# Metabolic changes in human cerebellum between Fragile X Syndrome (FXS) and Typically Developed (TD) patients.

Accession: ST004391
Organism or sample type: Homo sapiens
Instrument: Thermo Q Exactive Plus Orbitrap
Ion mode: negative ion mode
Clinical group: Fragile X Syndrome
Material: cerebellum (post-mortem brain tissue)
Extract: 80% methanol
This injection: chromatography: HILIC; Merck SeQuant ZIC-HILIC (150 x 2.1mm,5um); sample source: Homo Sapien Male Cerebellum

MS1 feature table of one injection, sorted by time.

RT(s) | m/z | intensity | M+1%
613 | 116.932 | 3.2e4 | -
613 | 228.089 | 2.3e4 | -
613 | 384.033 | 2.3e4 | -
615 | 116.923 | 2.9e4 | -
616 | 262.994 | 2.9e4 | -
616 | 101.034 | 2.8e4 | -
616 | 210.882 | 2.4e4 | -
616 | 100.003 | 2.1e4 | -
616 | 220.101 | 2.0e4 | -
618 | 101.059 | 1.2e5 | -
618 | 91.029 | 5.7e4 | -
618 | 92.024 | 5.7e4 | -
618 | 111.055 | 2.2e4 | -
618 | 137.023 | 1.9e4 | -
619 | 340.937 | 2.6e4 | -
620 | 214.859 | 4.1e4 | -
620 | 242.015 | 2.1e4 | -
622 | 482.003 | 2.9e4 | -
622 | 116.932 | 2.8e4 | -
623 | 425.081 | 6.5e4 | 17
623 | 97.028 | 2.8e4 | -
623 | 341.039 | 2.3e4 | -
623 | 218.852 | 2.2e4 | -
624 | 481.001 | 1.7e5 | -
625 | 217.853 | 8.3e4 | -
625 | 482.996 | 8.1e4 | 19
625 | 116.923 | 3.6e4 | -
625 | 130.032 | 3.0e4 | -
625 | 140.071 | 2.7e4 | -
625 | 401.014 | 2.1e4 | -
625 | 325.066 | 1.1e5 | -
626 | 151.037 | 1.1e5 | -
626 | 148.051 | 5.7e4 | -
626 | 91.029 | 5.7e4 | -
626 | 275.089 | 5.3e4 | -
626 | 120.056 | 4.8e4 | -
626 | 134.035 | 4.7e4 | -
626 | 121.051 | 4.5e4 | -
626 | 401.061 | 4.3e4 | 9
626 | 150.066 | 3.8e4 | -
